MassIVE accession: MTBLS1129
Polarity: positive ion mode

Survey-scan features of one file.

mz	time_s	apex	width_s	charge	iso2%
687.431	217	1.8e4	2	2	-
149.060	217	1.2e4	3	-	-
464.299	217	9.2e3	2	3	-
689.909	217	7.0e3	2	2	-
458.624	217	6.7e3	2	-	-
199.130	217	5.3e3	1	-	-
118.064	218	7.3e3	72	-	-
465.953	218	6.7e3	2	3	-
709.445	219	1.5e4	2	2	-
478.975	219	1.0e4	2	3	-
480.626	219	8.9e3	2	3	-
473.299	219	6.2e3	2	-	-
796.766	219	6.1e3	2	2	-
711.923	219	5.7e3	2	2	-
198.185	220	2.7e4	223	1	-
493.651	220	1.3e4	2	3	-
731.458	220	1.2e4	2	2	-
495.302	220	1.0e4	2	3	-
487.972	220	5.7e3	2	3	-
239.966	220	5.6e3	4	-	-
703.573	220	8.5e3	22	1	20
371.264	220	5.8e3	17	2	-
508.326	221	1.4e4	2	3	-
509.977	221	1.2e4	2	3	-
753.469	221	1.1e4	2	2	-
502.646	221	5.4e3	2	-	-
755.943	221	4.7e3	2	-	-
523.000	222	1.7e4	2	3	-
524.649	222	1.4e4	3	3	-
775.484	222	9.2e3	2	2	-
517.326	222	5.9e3	2	3	-
777.956	222	4.8e3	1	-	-
526.305	222	4.7e3	1	-	-
537.675	223	1.8e4	2	3	-
797.493	223	8.7e3	2	1	-
532.339	223	4.5e3	2	-	-
539.327	223	1.4e4	2	3	-
531.998	223	6.9e3	2	-	-
540.978	223	4.9e3	1	3	-
595.348	224	3.8e4	2	1	-
130.966	224	1.6e4	129	-	-
820.007	224	6.0e3	2	-	-
239.969	224	5.6e3	3	-	-
546.673	224	5.2e3	2	3	-
552.352	224	1.9e4	2	3	-
554.003	224	1.5e4	2	3	-
567.030	225	2.0e4	2	3	-
568.678	225	1.5e4	2	3	-
841.521	225	7.0e3	2	2	-
561.352	225	4.8e3	2	3	-
326.084	225	1.3e4	2	-	-
581.702	226	2.4e4	2	3	-
583.354	226	1.5e4	2	3	-
863.542	226	7.1e3	2	-	-
914.091	227	1.7e4	2	-	-
914.291	227	1.6e4	3	-	-
761.747	227	1.6e4	2	3	-
913.890	227	1.3e4	2	1	-
914.493	227	1.2e4	2	-	-
761.586	227	1.1e4	4	3	-
913.691	227	6.3e3	2	1	-
596.381	227	2.2e4	2	3	-
598.028	227	1.3e4	2	3	-
885.544	227	5.7e3	2	2	-
590.701	227	4.9e3	2	-	-
385.147	228	3.4e4	2	1	-
401.116	228	4.5e3	2	-	-
611.052	228	1.9e4	2	3	-
612.707	228	1.3e4	2	3	-
907.561	228	5.4e3	2	-	-
626.397	229	9.3e3	2	-	-
929.569	229	5.7e3	2	-	-
625.732	229	1.8e4	2	1	-
627.381	229	1.1e4	2	3	-
475.043	229	4.6e3	2	-	-
204.174	229	4.5e3	2	-	-
786.591	229	5.7e3	9	1	-
640.404	230	1.6e4	2	3	-
642.054	230	1.1e4	2	3	-
486.049	230	6.5e3	2	-	-
486.300	230	6.4e3	1	-	-
484.814	230	5.1e3	2	2	-
485.060	230	4.8e3	2	-	-
497.055	230	7.4e3	2	2	-
973.597	230	5.1e3	2	2	-
655.079	230	1.4e4	2	3	-
656.731	230	1.0e4	2	-	-
496.068	230	6.2e3	2	-	-
657.401	230	4.6e3	2	-	-
508.064	231	9.7e3	2	2	-
508.313	231	8.1e3	2	-	-
671.405	231	8.0e3	2	3	-
507.076	231	6.9e3	2	-	-
669.758	231	1.3e4	2	3	-
506.826	231	8.0e3	2	2	-
519.319	232	9.9e3	2	-	-
517.833	232	9.2e3	2	2	-
684.429	232	1.1e4	2	3	-
519.070	232	1.0e4	2	2	-
518.083	232	9.1e3	2	-	-
